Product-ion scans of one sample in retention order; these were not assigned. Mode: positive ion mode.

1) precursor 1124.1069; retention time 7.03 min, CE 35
990.9789 <100>, 648.0579 <99>, 991.8611 <91>, 1112.2875 <82>, 792.5231 <62>, 768.3024 <55>, 889.9962 <47>, 1035.8928 <42>, 668.0557 <14>

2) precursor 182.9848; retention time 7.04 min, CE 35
141.8720 <100>

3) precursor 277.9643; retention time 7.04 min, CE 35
235.1633 <100>, 236.8198 <53>, 259.9518 <11>, 259.0956 <7>, 249.7720 <4>, 232.1246 <4>, 248.9557 <4>

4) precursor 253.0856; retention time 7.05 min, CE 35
235.0040 <100>, 197.1231 <42>, 150.9578 <39>, 212.0690 <33>, 195.1761 <31>, 174.9325 <28>, 225.1480 <18>, 217.1414 <15>, 238.1193 <13>, 176.9895 <11>, 168.9619 <10>, 224.1294 <9>, 163.1302 <8>, 198.1801 <8>, 207.1221 <8>, 196.1179 <7>, 166.9933 <7>, 129.0219 <6>

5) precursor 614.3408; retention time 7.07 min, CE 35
572.8764 <100>, 567.9332 <87>, 388.9880 <40>, 596.8456 <29>, 551.6674 <26>, 577.4902 <25>, 586.4685 <24>, 415.8497 <23>, 570.7198 <20>, 585.3072 <19>, 590.7354 <17>, 595.9206 <15>, 579.2095 <13>, 575.9490 <12>, 560.9317 <10>, 523.9221 <8>, 568.6763 <7>, 220.9670 <7>

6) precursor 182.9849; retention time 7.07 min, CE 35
141.8348 <100>

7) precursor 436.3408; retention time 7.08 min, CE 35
391.0835 <100>, 395.1889 <7>, 417.9054 <5>, 149.0430 <3>

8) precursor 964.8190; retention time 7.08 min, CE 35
931.5483 <100>, 866.1638 <63>, 918.6326 <52>, 941.3046 <45>, 885.4860 <42>, 947.8134 <34>, 810.4507 <32>, 956.0710 <17>, 800.4759 <11>, 699.7918 <8>

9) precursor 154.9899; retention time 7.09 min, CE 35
113.8507 <100>

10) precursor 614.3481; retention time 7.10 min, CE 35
572.9391 <100>, 595.9645 <77>, 568.0412 <44>, 579.0433 <27>, 236.9476 <25>, 554.7621 <23>, 510.5071 <23>, 468.1093 <23>, 283.3184 <22>, 542.6251 <18>, 585.7216 <17>, 265.1661 <9>

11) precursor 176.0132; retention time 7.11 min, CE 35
158.0249 <100>, 134.9752 <30>, 129.9922 <28>, 148.0643 <11>, 136.9764 <4>, 152.8534 <3>

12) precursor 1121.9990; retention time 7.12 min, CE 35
990.2756 <100>, 778.2561 <41>, 890.1191 <36>, 991.1617 <35>, 877.9996 <23>, 970.2404 <13>, 790.2400 <12>, 879.1115 <10>, 666.2334 <6>, 767.3326 <6>, 443.2587 <6>, 858.1318 <4>, 1057.8435 <4>, 764.0648 <4>, 779.1050 <4>, 646.2012 <4>, 453.9468 <4>, 655.3455 <3>

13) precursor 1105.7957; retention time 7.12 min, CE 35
1087.5933 <100>, 1059.5461 <65>, 1057.6858 <24>, 1043.8612 <17>, 1077.3831 <17>, 1033.4812 <12>

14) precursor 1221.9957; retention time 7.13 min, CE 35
1090.1566 <100>, 990.1837 <73>, 878.1541 <24>, 889.9330 <14>, 978.2236 <13>, 1091.2068 <9>, 655.1135 <7>, 879.0417 <7>, 866.2227 <5>, 666.1113 <4>, 565.6790 <4>, 991.0818 <3>, 976.0571 <3>

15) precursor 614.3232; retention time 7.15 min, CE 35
569.0193 <100>, 596.3602 <74>, 595.4858 <42>, 606.4443 <37>, 509.5558 <32>, 570.8571 <29>, 567.9479 <28>, 565.2913 <27>, 309.3218 <21>, 535.0493 <21>, 437.4165 <18>, 556.2980 <14>, 307.2652 <12>, 612.7751 <12>, 232.9934 <11>, 388.4725 <9>, 478.9258 <9>, 525.3851 <8>

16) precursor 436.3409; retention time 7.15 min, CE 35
391.0328 <100>, 418.0268 <10>, 331.9347 <5>, 395.2178 <3>, 260.1651 <3>, 279.0063 <3>

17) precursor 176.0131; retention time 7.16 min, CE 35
157.9725 <100>, 134.9975 <49>, 148.0455 <15>, 130.0723 <12>, 154.9077 <7>, 120.1633 <5>, 152.8297 <3>

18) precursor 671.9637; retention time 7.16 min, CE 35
653.8750 <100>, 657.6984 <82>, 654.5258 <73>, 663.4970 <67>, 523.8409 <51>, 337.3188 <33>, 507.2191 <33>, 475.4891 <26>, 418.9979 <26>, 626.7161 <26>, 347.0738 <21>, 463.3992 <10>

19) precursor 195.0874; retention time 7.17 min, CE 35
137.9533 <100>, 133.0466 <17>, 176.9560 <17>, 89.0595 <15>, 151.0997 <6>, 153.8589 <6>, 163.0179 <4>, 110.0757 <3>, 167.1201 <3>

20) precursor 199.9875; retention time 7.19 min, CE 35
158.8521 <100>

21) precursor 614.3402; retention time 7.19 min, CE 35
599.3881 <100>, 602.3022 <87>, 604.7009 <56>, 595.9180 <54>, 571.7384 <40>, 509.3322 <37>, 570.9158 <36>, 590.7920 <30>, 574.0429 <24>, 288.1968 <24>, 567.9994 <21>, 572.8427 <20>, 578.9998 <20>, 521.5749 <18>, 569.7863 <15>, 558.1185 <14>, 606.5358 <10>, 584.9691 <8>

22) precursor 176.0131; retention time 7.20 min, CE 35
158.0065 <100>, 135.0245 <45>, 129.9363 <24>, 148.1145 <12>, 133.1314 <4>, 158.9202 <3>

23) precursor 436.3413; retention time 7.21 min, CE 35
391.0044 <100>, 395.1331 <11>, 149.0929 <8>, 394.3495 <6>, 418.4463 <4>, 393.0009 <4>, 278.9618 <4>, 416.3643 <4>

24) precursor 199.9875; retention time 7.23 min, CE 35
158.9372 <100>

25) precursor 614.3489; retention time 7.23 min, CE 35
595.7485 <100>, 567.4249 <68>, 595.1465 <53>, 584.5060 <34>, 489.0568 <32>, 552.9235 <31>, 587.8622 <27>, 594.2540 <26>, 535.8707 <21>, 572.8410 <20>, 596.3771 <19>, 449.4158 <18>, 286.9031 <15>, 280.2292 <13>, 568.9786 <10>, 268.9230 <9>, 534.9553 <6>, 607.0651 <5>

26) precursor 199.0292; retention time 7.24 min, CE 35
157.9086 <100>, 111.0091 <21>, 97.0387 <17>, 107.0985 <13>, 81.0161 <11>, 121.0403 <10>, 94.9995 <10>, 69.0103 <9>, 114.0106 <7>, 100.0290 <6>, 181.0765 <6>, 93.0826 <6>, 86.0541 <5>, 72.0587 <5>, 79.0582 <5>, 125.0457 <5>, 128.1454 <5>, 96.0952 <4>

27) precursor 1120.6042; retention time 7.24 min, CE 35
1112.2864 <100>, 974.2976 <75>, 990.0487 <72>, 768.0630 <63>, 1072.7200 <57>, 1087.0485 <52>, 889.9934 <43>, 778.0576 <30>, 1016.5847 <28>, 1078.4131 <12>

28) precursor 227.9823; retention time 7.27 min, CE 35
186.8684 <100>

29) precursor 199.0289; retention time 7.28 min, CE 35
157.9305 <100>, 110.9220 <25>, 97.0816 <19>, 82.9715 <19>, 80.9920 <13>, 121.0314 <13>, 69.0132 <13>, 106.9543 <12>, 95.0896 <11>, 93.0012 <9>, 181.1534 <7>, 78.9515 <6>, 128.0464 <6>, 114.0356 <5>, 100.1071 <4>, 125.1317 <4>, 66.9566 <4>, 163.1367 <4>

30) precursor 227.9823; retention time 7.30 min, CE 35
186.9678 <100>

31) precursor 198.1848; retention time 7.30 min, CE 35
97.0380 <100>, 82.9718 <83>, 106.9450 <61>, 121.0878 <58>, 95.0688 <52>, 179.9685 <51>, 81.0231 <46>, 68.9180 <43>, 93.0103 <40>, 111.0674 <35>, 114.0114 <32>, 128.0166 <29>, 100.0723 <25>, 79.0260 <25>, 85.9585 <24>, 72.0676 <24>, 109.1234 <17>, 125.0647 <17>

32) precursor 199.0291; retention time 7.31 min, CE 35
157.9920 <100>, 96.9807 <25>, 83.0476 <20>, 111.0266 <17>, 106.9695 <14>, 80.9042 <14>, 69.0256 <14>, 99.9817 <11>, 121.0794 <11>, 95.0397 <11>, 93.0195 <10>, 128.0795 <7>, 114.0231 <7>, 79.0386 <7>, 181.1139 <6>, 72.0954 <6>, 156.1387 <5>, 98.0679 <5>

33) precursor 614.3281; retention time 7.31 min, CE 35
558.0374 <100>, 600.1221 <65>, 572.7226 <51>, 577.7977 <47>, 595.7243 <45>, 554.6513 <38>, 596.7580 <34>, 552.0772 <31>, 578.8625 <29>, 551.2492 <24>, 567.9124 <21>, 534.6856 <19>, 588.4821 <15>, 375.4536 <11>, 317.1133 <10>, 533.7496 <10>

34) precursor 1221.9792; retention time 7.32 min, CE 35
1090.1921 <100>, 990.2068 <34>, 878.0564 <20>, 978.0300 <16>, 778.2524 <12>, 890.0842 <12>, 766.0029 <6>, 970.1512 <5>, 857.9274 <5>, 566.3916 <3>

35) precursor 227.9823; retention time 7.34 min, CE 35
186.8862 <100>

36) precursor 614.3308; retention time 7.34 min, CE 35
598.0010 <100>, 595.9249 <63>, 567.4177 <55>, 577.8044 <44>, 573.7615 <31>, 568.1952 <31>, 597.2739 <31>, 605.6036 <28>, 587.0573 <25>, 541.0285 <23>, 234.8840 <21>, 604.8513 <21>, 598.7701 <21>, 572.8558 <17>, 588.5668 <17>, 554.3660 <15>, 594.9751 <13>, 566.4505 <12>

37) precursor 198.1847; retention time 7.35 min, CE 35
156.8882 <100>, 96.9938 <64>, 82.9575 <53>, 179.9901 <42>, 107.0185 <37>, 81.0201 <33>, 95.0116 <31>, 69.0698 <30>, 120.9999 <27>, 93.0129 <22>, 111.0453 <22>, 114.0655 <19>, 100.0487 <17>, 125.1101 <16>, 128.1035 <16>, 78.9609 <13>, 66.9851 <13>, 85.9418 <13>

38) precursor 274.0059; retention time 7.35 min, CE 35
256.1501 <100>, 233.1755 <87>, 255.2459 <60>, 250.8707 <44>, 229.1972 <43>, 128.0626 <14>, 190.1265 <14>, 229.9893 <14>, 159.0115 <14>, 217.8599 <12>, 143.1601 <10>, 150.0487 <10>, 258.0092 <10>, 163.1779 <10>, 123.0728 <9>, 153.9577 <9>, 215.1200 <9>, 244.7607 <9>

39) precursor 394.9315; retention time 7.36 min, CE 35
353.9857 <100>, 376.7287 <67>, 349.1865 <61>, 377.4473 <55>, 149.0798 <44>, 366.6917 <43>, 351.2936 <33>, 339.0393 <32>, 374.6773 <28>, 265.2516 <25>, 281.3091 <21>, 296.2537 <21>, 201.2354 <20>, 171.8429 <14>, 373.1503 <13>, 294.8099 <12>, 304.8919 <11>, 165.0717 <10>

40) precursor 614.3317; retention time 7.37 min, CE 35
541.5933 <100>, 552.9001 <56>, 554.8078 <34>, 600.9642 <31>, 596.6179 <30>, 419.0604 <27>, 605.5591 <22>, 420.6614 <17>, 533.0732 <16>, 597.5045 <16>, 513.4836 <14>, 568.0068 <13>, 595.5899 <7>, 570.5999 <7>

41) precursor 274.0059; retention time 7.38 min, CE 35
232.7727 <100>, 256.3190 <27>, 257.0026 <26>, 251.0158 <19>, 231.0307 <17>, 228.1529 <15>, 215.0078 <12>, 146.1439 <9>, 139.1232 <9>, 259.2710 <9>, 244.1798 <8>, 210.9260 <8>, 154.0590 <8>, 245.1711 <7>, 179.0725 <7>, 138.0482 <7>, 159.1318 <7>, 229.1903 <6>

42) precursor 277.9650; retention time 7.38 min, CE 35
235.1733 <100>, 236.9949 <52>, 259.9314 <22>, 259.2417 <13>, 230.8896 <8>, 221.1102 <8>, 249.9945 <7>, 177.1371 <5>, 231.9723 <4>, 261.0056 <4>, 254.7787 <3>, 268.8598 <3>

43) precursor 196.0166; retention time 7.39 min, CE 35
154.9380 <100>, 137.9765 <98>, 178.0405 <17>, 139.0777 <15>, 151.9212 <14>, 88.9101 <8>, 133.0116 <5>, 177.2045 <4>, 150.8582 <3>, 162.8166 <3>

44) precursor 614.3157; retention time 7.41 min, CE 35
568.1211 <100>, 595.7766 <59>, 596.6580 <37>, 355.2385 <35>, 511.4813 <21>, 585.6227 <18>, 568.8574 <17>, 281.1689 <11>, 572.9199 <11>, 553.8547 <8>, 570.9495 <8>, 557.8567 <5>, 501.5148 <5>

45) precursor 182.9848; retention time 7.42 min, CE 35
141.9147 <100>

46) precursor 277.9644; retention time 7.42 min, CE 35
235.2289 <100>, 236.8503 <64>, 259.9549 <17>, 259.1895 <8>, 249.8356 <5>, 194.1150 <5>, 231.2530 <4>, 232.0500 <4>, 257.8613 <3>, 147.0420 <3>

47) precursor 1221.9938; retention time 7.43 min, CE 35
1090.1193 <100>, 990.1619 <61>, 878.1720 <22>, 978.0706 <10>, 766.1182 <8>, 889.9156 <7>, 778.1428 <7>, 979.1639 <7>, 958.2716 <6>, 779.2231 <5>, 1070.2876 <4>, 879.1245 <4>, 767.0115 <4>, 866.0876 <4>, 991.2595 <4>, 753.8417 <3>

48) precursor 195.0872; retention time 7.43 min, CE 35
138.0774 <100>, 89.0453 <16>, 177.0469 <16>, 133.0881 <12>, 151.1063 <8>, 153.9856 <4>, 167.1260 <3>, 163.2062 <3>

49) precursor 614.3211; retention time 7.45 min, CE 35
572.8981 <100>, 521.0579 <63>, 593.2530 <57>, 567.8926 <51>, 581.7905 <42>, 374.1176 <38>, 357.0543 <37>, 595.6503 <35>, 550.7365 <31>, 603.0271 <30>, 599.0397 <28>, 596.5221 <24>, 524.7490 <20>, 468.9818 <17>, 497.2982 <13>, 494.9828 <11>, 586.8442 <11>, 552.1202 <8>

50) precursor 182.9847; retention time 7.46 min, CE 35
141.8682 <100>

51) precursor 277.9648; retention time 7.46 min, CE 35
235.2549 <100>, 237.0321 <43>, 260.0571 <12>, 231.1777 <9>, 258.9633 <7>, 232.1357 <4>, 269.1060 <3>

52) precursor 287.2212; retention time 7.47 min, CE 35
269.2167 <100>, 245.9703 <55>, 224.9855 <39>, 222.9944 <17>, 244.9012 <16>, 242.2350 <15>, 231.2107 <12>, 246.9352 <11>, 173.0914 <11>, 125.1150 <10>, 203.0240 <10>, 242.8996 <9>, 198.9416 <8>, 171.2030 <8>, 174.8496 <8>, 187.2239 <8>, 149.0616 <7>, 263.8942 <7>

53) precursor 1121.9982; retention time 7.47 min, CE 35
990.1483 <100>, 878.1438 <29>, 890.1346 <26>, 778.1170 <16>, 991.0387 <11>, 858.0525 <11>, 789.9996 <10>, 879.0674 <9>, 779.2474 <7>, 646.2036 <6>, 666.1310 <6>, 758.1694 <5>, 766.3213 <5>, 970.8302 <4>, 678.1273 <4>, 658.1713 <3>

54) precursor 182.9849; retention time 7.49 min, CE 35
141.9123 <100>

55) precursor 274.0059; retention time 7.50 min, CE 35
232.9127 <100>, 255.8442 <54>, 187.1743 <13>, 250.8198 <12>, 172.1912 <10>, 261.9174 <9>, 268.0440 <9>, 202.0236 <7>, 246.0604 <7>, 101.0912 <6>, 244.7378 <6>, 231.0370 <5>, 213.1535 <5>, 257.2666 <5>, 105.0079 <4>, 148.1806 <4>, 150.1350 <4>, 253.1991 <4>

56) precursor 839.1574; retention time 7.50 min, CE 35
811.1766 <100>, 820.8049 <67>, 829.5802 <43>, 714.9000 <21>

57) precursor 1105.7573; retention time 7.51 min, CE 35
997.4854 <100>, 1075.9419 <73>, 1025.2035 <62>, 1046.6458 <32>

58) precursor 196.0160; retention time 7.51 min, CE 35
138.0091 <100>, 154.9814 <89>, 178.0996 <14>, 139.1039 <13>, 151.9874 <8>, 89.0367 <7>, 151.1912 <6>, 110.0074 <5>

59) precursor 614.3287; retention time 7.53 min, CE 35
568.2650 <100>, 597.4082 <54>, 561.3584 <36>, 601.2609 <36>, 488.4714 <27>, 552.6694 <26>, 594.9566 <21>, 569.2722 <20>, 530.4755 <20>, 572.9531 <18>, 359.2666 <13>, 539.9147 <9>, 541.5787 <9>, 525.2374 <8>, 596.1078 <8>, 534.8864 <7>, 266.2537 <6>, 467.8176 <5>

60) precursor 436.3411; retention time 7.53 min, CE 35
391.0736 <100>, 390.2508 <20>, 394.8478 <9>, 417.9575 <8>, 418.8282 <5>, 149.0541 <5>

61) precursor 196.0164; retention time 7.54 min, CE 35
154.9769 <100>, 138.0661 <92>, 138.9694 <27>, 178.0124 <13>, 151.9902 <12>, 88.9474 <4>, 177.1419 <4>, 172.8786 <3>, 161.0992 <3>, 133.9682 <3>

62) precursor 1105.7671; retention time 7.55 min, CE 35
1096.8134 <100>, 978.3589 <32>

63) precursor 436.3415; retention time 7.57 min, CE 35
391.1534 <100>, 394.7518 <8>, 415.4048 <8>, 389.8362 <8>, 148.9596 <8>, 419.1961 <5>, 418.2400 <5>

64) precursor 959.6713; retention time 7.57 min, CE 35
941.4617 <100>, 897.1298 <84>, 932.3155 <44>, 942.9610 <36>, 871.9504 <34>, 916.0353 <31>, 817.7166 <30>, 898.8289 <19>, 922.9499 <19>

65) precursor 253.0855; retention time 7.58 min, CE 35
235.0704 <100>, 151.0251 <77>, 212.0018 <40>, 225.1691 <39>, 197.2246 <30>, 177.0455 <27>, 175.1038 <20>, 216.9545 <14>, 182.0258 <10>, 179.1901 <7>, 178.1056 <6>, 111.0528 <6>, 146.9714 <5>, 99.0043 <4>, 209.2096 <4>, 78.9145 <3>

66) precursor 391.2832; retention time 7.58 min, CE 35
149.0086 <100>, 150.0336 <37>, 280.0728 <31>, 166.9833 <27>, 351.0423 <23>, 382.7689 <22>, 374.2597 <21>, 368.9257 <15>, 365.3353 <12>, 375.1497 <11>, 303.9453 <10>, 277.1555 <9>, 376.9536 <9>, 302.8393 <8>, 279.0234 <6>, 261.7328 <6>, 375.9219 <6>, 364.6885 <6>

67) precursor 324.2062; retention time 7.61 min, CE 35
268.1820 <100>

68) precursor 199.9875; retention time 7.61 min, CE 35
158.9319 <100>

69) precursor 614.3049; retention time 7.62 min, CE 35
567.3582 <100>, 561.9062 <92>, 587.1295 <88>, 572.5505 <86>, 595.6495 <65>, 289.0813 <57>, 455.0403 <48>, 277.2158 <41>, 374.3983 <32>, 308.3564 <32>, 524.0661 <31>, 413.0915 <31>, 221.1050 <29>, 597.4007 <24>, 515.0729 <24>, 574.0032 <22>, 552.1379 <21>, 540.8849 <20>

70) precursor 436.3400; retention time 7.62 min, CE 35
391.1095 <100>, 394.7522 <11>, 417.9542 <6>, 149.0685 <3>

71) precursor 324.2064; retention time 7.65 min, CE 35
268.1699 <100>

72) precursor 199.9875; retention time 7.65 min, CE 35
158.9095 <100>

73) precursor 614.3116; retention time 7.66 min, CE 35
583.4669 <100>, 567.6647 <69>, 573.8623 <68>, 596.1139 <67>, 463.0285 <60>, 590.4915 <41>, 562.4423 <34>, 543.1406 <18>, 318.2627 <16>, 524.4972 <16>, 500.9874 <12>, 552.9522 <12>, 572.8597 <10>, 597.7012 <9>, 568.9606 <9>, 235.8337 <7>, 570.9842 <6>, 357.2996 <6>

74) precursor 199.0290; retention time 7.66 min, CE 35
157.8980 <100>, 97.0043 <23>, 83.0269 <20>, 111.1223 <19>, 106.9815 <14>, 95.0513 <14>, 121.0890 <13>, 68.9930 <11>, 181.0824 <10>, 81.0067 <10>, 128.1020 <9>, 100.0175 <8>, 92.9533 <8>, 113.8536 <7>, 79.0172 <7>, 163.0982 <5>, 125.0757 <5>, 70.9685 <5>

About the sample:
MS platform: LTQ-FT (Thermo Fisher Scientific)
Run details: a blank or control run
Study: LC-MS analysis of parsley
